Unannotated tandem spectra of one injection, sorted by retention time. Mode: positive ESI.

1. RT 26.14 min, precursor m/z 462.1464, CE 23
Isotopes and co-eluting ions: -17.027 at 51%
abundant [>50%] | 60.9081; 105.0478; 117.8435; 142.1235; 205.0922; 244.0346; 308.1212; 412.7380

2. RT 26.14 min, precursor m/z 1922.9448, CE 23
abundant [>50%] | 391.0180; 494.6796; 659.7640; 697.6428; 798.9739; 1709.4756; 1813.6464; 1827.7142

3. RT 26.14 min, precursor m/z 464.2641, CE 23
abundant [>50%] | 89.9772; 110.0241; 133.4725; 278.3533; 451.0492

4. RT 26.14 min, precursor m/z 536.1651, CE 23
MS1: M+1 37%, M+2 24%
less abundant [15-50%] | 76.0658; 180.7899; 281.0516; 336.1599; 392.0967
abundant [>50%] | 299.0616; 415.0362; 503.1056

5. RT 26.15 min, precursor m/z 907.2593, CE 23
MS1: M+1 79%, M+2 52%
abundant [>50%] | 202.0886; 241.8069; 377.7374; 380.1956; 409.4458; 430.0926; 446.1375; 448.1591; 779.6952

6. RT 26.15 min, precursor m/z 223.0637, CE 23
less abundant [15-50%] | 53.0756; 135.9827; 180.9368; 185.7867
abundant [>50%] | 223.0636

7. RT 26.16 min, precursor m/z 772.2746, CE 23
abundant [>50%] | 89.2068; 107.9668; 259.3747; 280.6288; 286.9843

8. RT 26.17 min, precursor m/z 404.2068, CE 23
abundant [>50%] | 65.9510; 187.1892; 291.7646; 369.2832

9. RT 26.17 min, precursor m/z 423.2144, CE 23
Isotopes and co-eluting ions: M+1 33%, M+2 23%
low abundance [<15%] | 202.0888; 329.8424; 334.0759
abundant [>50%] | 423.2140

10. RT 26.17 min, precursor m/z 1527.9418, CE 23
abundant [>50%] | 292.2334; 469.7316; 677.8091; 717.9948; 1343.2433; 1483.5665; 1509.4232

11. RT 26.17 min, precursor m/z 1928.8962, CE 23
abundant [>50%] | 156.6667; 166.1676; 216.3899; 221.9494; 224.8275; 338.2084; 440.4605; 764.7486; 869.0952

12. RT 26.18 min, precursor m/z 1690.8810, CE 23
abundant [>50%] | 150.8421; 274.4501; 319.1930; 370.0891; 390.2637; 779.5771; 858.2972; 954.6486; 1433.7180; 1526.8735

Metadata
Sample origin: Homo sapiens
MS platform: Thermo Orbitrap Exploris 240
Sample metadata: material: cultured fibroblast cells; treatment: HCMV infection (TB40/E-GFP); strain: HFF-hTERT fibroblasts; time: 72 hours post infection; sample source: Primary human fibroblast cells (HFF)
Title: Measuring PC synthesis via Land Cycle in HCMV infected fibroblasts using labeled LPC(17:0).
